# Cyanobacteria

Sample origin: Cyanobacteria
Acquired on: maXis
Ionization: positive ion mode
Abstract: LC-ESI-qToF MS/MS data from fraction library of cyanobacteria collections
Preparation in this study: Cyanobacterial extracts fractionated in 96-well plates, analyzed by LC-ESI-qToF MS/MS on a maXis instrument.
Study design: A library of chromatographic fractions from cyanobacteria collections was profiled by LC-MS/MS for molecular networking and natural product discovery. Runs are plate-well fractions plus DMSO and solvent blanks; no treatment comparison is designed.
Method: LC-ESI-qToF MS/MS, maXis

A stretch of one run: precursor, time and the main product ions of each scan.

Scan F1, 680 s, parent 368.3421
350.274=14, 327.347=26, 326.345=100, 319.341=14, 312.346=17, 309.341=12, 308.335=34, 283.322=25, 282.317=96, 273.189=21, 252.291=18, 184.887=25, 157.099=17

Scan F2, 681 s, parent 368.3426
330.247=13, 327.346=18, 326.342=89, 310.334=18, 308.339=16, 299.119=11, 286.023=12, 283.318=30, 282.317=100, 252.873=18, 233.042=14, 207.937=15, 184.887=17, 172.114=12

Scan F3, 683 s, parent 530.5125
528.602=19, 527.386=11, 499.000=10, 465.273=10, 464.230=10, 448.346=10, 430.959=14, 352.941=10, 317.963=9, 276.980=10, 227.983=26, 226.977=100, 226.923=12, 158.982=19

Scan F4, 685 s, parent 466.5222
362.965=38, 320.897=40, 264.965=47, 235.955=46, 227.978=44, 226.977=48, 216.951=37, 160.987=44, 158.984=100

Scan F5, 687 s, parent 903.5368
838.834=12, 770.857=20, 702.865=23, 662.303=13, 661.304=19, 634.871=57, 575.266=18, 566.892=24, 498.903=14, 430.912=20, 362.926=18, 242.923=12, 226.952=100, 158.964=14

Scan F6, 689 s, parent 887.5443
885.549=100, 827.550=18, 610.284=29, 609.272=65, 591.263=17, 575.267=35, 548.267=20, 498.903=22, 487.260=19, 459.215=22, 362.926=20, 294.938=24, 226.951=57, 158.964=19

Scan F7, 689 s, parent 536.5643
492.548=87, 488.996=58, 453.788=99, 441.302=96, 404.902=68, 402.113=65, 293.954=60, 284.296=100, 283.320=62, 239.161=68, 200.973=65, 200.866=68, 132.985=72, 105.072=59

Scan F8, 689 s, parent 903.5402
838.831=19, 770.845=21, 702.858=29, 662.305=19, 661.303=23, 634.883=20, 575.263=27, 566.882=16, 565.244=18, 498.895=23, 492.251=19, 362.927=45, 226.950=100, 158.965=35

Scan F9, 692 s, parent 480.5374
443.303=45, 441.298=100, 400.117=47, 388.851=43, 342.766=35, 321.238=44, 320.867=47, 270.978=39, 270.323=38, 263.059=38, 256.305=44, 256.265=35, 254.285=39, 144.930=37

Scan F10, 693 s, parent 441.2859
439.505=50, 438.501=100, 407.731=5, 371.158=6, 364.147=4, 309.044=4, 306.899=4

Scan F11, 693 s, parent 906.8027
903.569=34, 702.855=20, 662.292=21, 634.874=32, 631.253=31, 576.258=18, 566.882=17, 556.242=14, 498.900=16, 430.915=30, 362.924=54, 228.966=16, 226.950=100, 158.968=28

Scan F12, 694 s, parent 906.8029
904.554=29, 903.704=13, 903.558=37, 770.850=24, 702.864=25, 634.875=28, 575.265=18, 566.882=18, 520.234=14, 498.899=15, 430.911=22, 362.924=23, 226.950=100, 158.966=11

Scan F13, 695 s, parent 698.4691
631.766=10, 566.888=40, 520.779=10, 498.899=13, 489.774=10, 430.911=46, 362.919=31, 329.248=10, 326.872=11, 294.936=12, 227.045=11, 226.951=100, 159.964=10, 158.966=32

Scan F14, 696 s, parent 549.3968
547.355=68, 546.586=47, 546.400=65, 546.368=54, 528.503=45, 480.515=43, 320.862=42, 307.353=47, 305.132=64, 289.198=43, 283.322=42, 269.135=49, 227.031=47, 226.946=100

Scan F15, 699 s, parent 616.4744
614.877=60, 614.373=82, 462.358=75, 432.307=64, 404.383=62, 329.245=60, 306.279=62, 294.942=69, 226.946=97, 216.079=59, 191.064=60, 163.116=58, 158.960=100, 107.964=64

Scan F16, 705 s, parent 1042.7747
906.837=14, 841.941=10, 838.846=20, 770.850=25, 524.619=10, 522.590=15, 494.557=16, 432.946=11, 430.911=21, 362.925=39, 294.937=14, 227.958=16, 226.952=100, 158.965=18

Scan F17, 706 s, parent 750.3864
713.377=7, 712.383=21, 711.382=52, 710.383=56, 709.382=100, 226.950=11

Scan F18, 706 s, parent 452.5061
412.121=73, 383.282=77, 373.179=60, 371.167=85, 370.822=72, 311.257=92, 278.174=90, 254.279=60, 229.276=60, 228.269=100, 214.250=60, 182.890=60, 179.992=78, 178.988=52

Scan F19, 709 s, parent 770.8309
702.952=27, 634.954=18, 567.956=12, 566.959=81, 499.968=11, 498.959=56, 431.971=21, 430.964=67, 417.066=11, 362.971=30, 360.998=12, 294.974=14, 226.979=100, 158.983=52

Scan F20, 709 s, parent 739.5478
736.593=24, 735.743=17, 610.507=23, 609.506=100, 597.527=17, 513.430=17, 427.322=21, 421.710=16, 362.968=17, 301.165=19, 226.978=49, 213.099=27, 197.102=20, 158.982=26

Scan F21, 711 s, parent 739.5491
737.476=18, 611.439=26, 610.434=19, 609.428=100, 567.418=25, 525.374=18, 430.904=16, 362.929=16, 302.129=19, 235.132=15, 226.952=51, 213.070=41, 200.949=20, 158.963=30

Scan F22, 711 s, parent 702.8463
699.497=10, 634.874=9, 566.886=14, 498.901=18, 431.922=11, 430.914=96, 402.237=14, 401.215=11, 362.923=35, 346.170=11, 345.161=18, 289.098=12, 226.951=100, 158.964=19

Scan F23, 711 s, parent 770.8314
646.778=11, 634.872=33, 566.884=27, 498.898=71, 473.074=21, 430.913=38, 362.924=51, 360.946=11, 345.157=15, 295.946=11, 228.952=17, 226.950=100, 158.962=30, 147.113=10

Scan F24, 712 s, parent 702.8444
699.611=6, 632.530=8, 566.893=11, 498.904=28, 432.920=7, 431.912=6, 430.916=100, 362.927=31, 345.162=17, 294.936=13, 289.094=7, 226.952=83, 158.965=52, 107.966=6

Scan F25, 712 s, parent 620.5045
618.528=54, 617.552=54, 617.516=48, 617.420=100, 586.438=52, 480.750=48, 362.924=87, 352.822=48, 340.351=48, 322.360=50, 311.293=97, 254.293=61, 232.056=47, 226.952=84

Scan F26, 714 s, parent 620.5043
617.545=36, 617.416=52, 545.552=41, 449.306=34, 417.086=37, 311.288=100, 279.187=61, 262.195=37, 226.945=45, 200.951=33, 184.884=32, 182.892=34, 158.965=57, 97.064=42

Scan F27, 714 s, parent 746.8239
711.378=11, 710.387=32, 709.383=100, 693.349=4

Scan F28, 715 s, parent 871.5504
830.271=22, 594.277=21, 593.273=77, 592.268=30, 566.887=39, 535.266=20, 533.256=49, 498.899=23, 430.912=36, 362.925=27, 294.936=14, 242.924=13, 226.949=100, 158.961=16

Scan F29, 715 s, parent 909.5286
838.827=26, 770.852=14, 703.865=18, 702.867=20, 634.872=51, 566.882=21, 495.561=13, 494.562=52, 430.911=13, 362.925=14, 294.934=14, 227.964=18, 226.950=100, 158.964=14

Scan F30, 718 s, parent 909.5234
907.533=17, 770.863=31, 702.861=13, 634.877=20, 566.885=18, 555.252=14, 553.218=13, 494.563=48, 431.921=14, 362.930=30, 294.942=24, 226.951=100, 158.962=27, 146.123=13

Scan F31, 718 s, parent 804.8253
738.279=10, 702.863=11, 634.867=25, 566.879=18, 498.896=18, 465.290=11, 430.911=27, 362.926=45, 294.941=21, 256.980=11, 227.962=16, 226.949=100, 158.967=13, 137.844=10

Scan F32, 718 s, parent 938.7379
838.844=18, 770.857=23, 702.879=13, 635.874=16, 635.399=14, 634.867=14, 566.896=22, 523.602=15, 522.592=67, 444.336=12, 362.926=35, 294.941=17, 226.952=100, 158.961=18

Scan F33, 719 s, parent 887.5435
885.552=17, 870.559=7, 869.562=7, 609.273=5, 577.272=8, 576.265=33, 575.264=100, 548.276=5, 547.268=18, 515.241=13, 487.244=6, 473.233=7, 459.216=7, 226.950=12

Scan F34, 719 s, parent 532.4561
530.523=38, 430.941=14, 430.910=19, 398.843=11, 396.910=12, 390.205=13, 294.941=16, 272.802=13, 264.979=13, 230.920=11, 229.042=14, 226.950=100, 158.961=20, 153.159=14

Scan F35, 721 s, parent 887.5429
885.544=18, 577.269=15, 576.267=33, 575.266=100, 548.275=15, 547.270=44, 539.246=12, 531.232=11, 515.246=25, 488.252=11, 487.249=9, 430.912=18, 226.950=12, 158.966=10

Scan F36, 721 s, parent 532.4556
530.526=71, 530.383=37, 530.281=20, 529.574=22, 529.405=20, 529.356=35, 498.897=22, 485.772=31, 362.922=34, 228.973=20, 226.952=100, 178.122=25, 172.114=19, 158.961=36

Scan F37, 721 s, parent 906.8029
904.573=41, 770.850=28, 703.859=19, 702.868=20, 634.879=55, 566.886=15, 555.230=19, 554.220=17, 553.222=40, 430.916=31, 362.924=20, 294.931=15, 226.951=100, 158.964=20

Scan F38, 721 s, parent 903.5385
850.734=8, 770.849=20, 702.862=14, 634.873=16, 575.265=14, 566.884=8, 553.220=13, 498.896=10, 487.255=12, 430.918=19, 362.927=20, 294.943=9, 226.953=100, 158.963=15

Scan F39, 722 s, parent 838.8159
774.894=7, 770.855=7, 703.876=14, 702.868=12, 634.878=13, 566.893=17, 498.903=11, 430.915=18, 362.929=18, 294.963=9, 232.918=7, 226.952=100, 158.963=16, 145.182=7

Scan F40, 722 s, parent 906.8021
904.576=12, 903.574=16, 770.856=21, 702.857=17, 634.877=19, 631.252=9, 566.891=9, 554.226=12, 553.221=36, 537.228=14, 430.915=21, 362.930=23, 294.938=14, 226.951=100

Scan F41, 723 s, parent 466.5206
464.512=55, 464.301=46, 463.306=38, 430.916=87, 278.895=47, 227.951=38, 226.953=100, 214.257=55, 189.155=45, 158.965=75, 90.977=45

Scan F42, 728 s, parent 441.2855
439.777=38, 439.507=100, 439.452=30, 439.281=31, 438.500=93, 397.476=36, 315.158=37, 306.892=41, 306.171=30, 267.277=32, 226.947=28, 189.020=45, 163.086=29

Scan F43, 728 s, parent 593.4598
591.884=62, 591.513=77, 591.347=63, 576.662=56, 576.576=57, 544.392=54, 532.582=57, 430.932=71, 388.870=55, 352.885=56, 338.339=55, 229.035=59, 226.949=100, 133.090=68

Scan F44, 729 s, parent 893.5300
890.569=5, 889.573=12, 615.255=7, 576.260=5, 570.261=6, 541.249=10, 540.242=34, 539.243=100, 538.232=6, 498.908=7, 488.882=5, 430.914=13, 226.950=14, 158.963=7

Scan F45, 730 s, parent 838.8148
770.851=17, 703.865=13, 702.859=21, 634.875=16, 585.474=9, 567.897=10, 566.887=35, 498.904=17, 430.913=27, 362.928=15, 300.977=8, 226.951=100, 158.963=40, 146.118=8

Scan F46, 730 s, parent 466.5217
464.518=65, 463.318=41, 419.194=31, 384.377=31, 381.421=33, 362.918=28, 329.181=33, 304.993=34, 242.284=78, 239.146=39, 226.948=100, 220.116=40, 184.052=30, 146.121=34

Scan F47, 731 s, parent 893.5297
891.607=4, 889.574=6, 615.255=6, 555.227=4, 541.242=9, 540.245=49, 539.242=100, 484.106=4, 242.926=4, 226.953=25, 158.965=4

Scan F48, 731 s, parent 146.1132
146.117=100, 134.955=8, 133.961=20, 132.965=6, 131.961=86, 131.936=6, 123.965=61, 122.972=10, 121.965=60, 105.954=20, 103.956=27, 101.121=8, 100.114=7

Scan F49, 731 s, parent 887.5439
885.549=48, 609.265=28, 608.259=13, 577.267=36, 576.269=29, 575.266=100, 548.270=21, 547.264=36, 539.239=54, 515.241=13, 503.245=17, 499.243=13, 226.950=22, 158.965=21

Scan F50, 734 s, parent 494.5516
492.444=31, 448.900=42, 352.802=39, 270.313=53, 226.952=100, 208.888=39, 162.903=70, 158.961=63

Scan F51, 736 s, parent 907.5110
770.942=23, 634.954=19, 631.312=22, 630.315=13, 566.956=22, 555.296=11, 554.291=28, 553.285=100, 521.304=10, 498.956=9, 430.970=26, 362.973=15, 226.979=75, 158.981=19

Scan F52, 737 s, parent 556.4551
521.649=37, 502.934=57, 441.354=57, 362.964=35, 294.971=48, 255.317=35, 254.313=35, 254.278=39, 244.724=34, 226.973=97, 216.946=100, 200.973=34, 162.965=54, 158.985=36

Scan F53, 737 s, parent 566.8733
533.384=7, 530.588=9, 430.960=49, 365.094=6, 363.975=12, 362.968=65, 296.981=7, 294.973=24, 230.953=6, 226.977=100, 223.187=7, 162.963=7, 158.980=44, 105.965=7

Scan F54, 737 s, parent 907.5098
770.937=26, 702.945=18, 634.947=41, 629.301=42, 566.957=31, 554.289=29, 553.281=100, 538.319=17, 498.958=35, 430.961=42, 362.965=23, 294.975=16, 226.976=99, 158.981=15

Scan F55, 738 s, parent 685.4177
683.428=87, 683.127=70, 664.436=80, 603.688=79, 566.871=69, 545.264=70, 394.350=87, 379.904=69, 371.184=74, 362.930=100, 298.922=84, 226.950=96, 158.963=73, 145.029=80

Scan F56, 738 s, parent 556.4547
553.609=65, 501.475=47, 420.901=45, 294.952=48, 283.268=45, 254.282=80, 240.146=60, 230.930=48, 226.945=100, 226.254=71, 216.931=51, 200.960=50, 158.964=87, 138.014=64

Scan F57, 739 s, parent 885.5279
826.524=36, 825.530=50, 609.269=87, 608.253=53, 607.254=33, 576.264=48, 575.260=89, 549.253=32, 547.266=54, 547.234=69, 523.593=31, 460.221=29, 226.949=100, 158.963=49

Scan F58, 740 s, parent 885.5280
827.545=24, 826.537=31, 825.539=36, 616.887=21, 609.267=18, 608.252=20, 607.250=35, 591.252=23, 576.268=28, 575.260=64, 547.237=29, 362.926=25, 294.938=18, 226.950=100

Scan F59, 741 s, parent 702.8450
700.587=21, 634.883=12, 566.887=12, 498.904=36, 495.266=10, 432.907=13, 430.913=100, 374.244=9, 362.923=46, 346.171=10, 294.935=18, 245.104=9, 226.950=97, 158.965=35

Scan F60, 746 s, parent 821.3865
819.040=9, 688.544=10, 687.447=14, 686.442=58, 685.664=9, 685.432=100, 635.887=10, 507.083=9, 498.905=9, 488.322=9, 366.900=9, 272.004=9, 226.949=11, 158.155=10

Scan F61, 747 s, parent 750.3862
747.838=7, 727.477=7, 712.377=15, 711.384=24, 710.386=24, 709.377=41, 693.355=11, 687.442=7, 686.443=53, 685.434=100, 573.214=6, 505.904=7, 477.033=7, 226.953=11

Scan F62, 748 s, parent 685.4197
685.438=100

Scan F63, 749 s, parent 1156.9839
907.527=7, 799.828=6, 685.424=6, 498.898=19, 495.570=46, 494.566=100, 492.467=6, 431.918=6, 430.922=7, 294.963=7, 251.149=5, 226.951=34, 200.976=6, 158.969=7
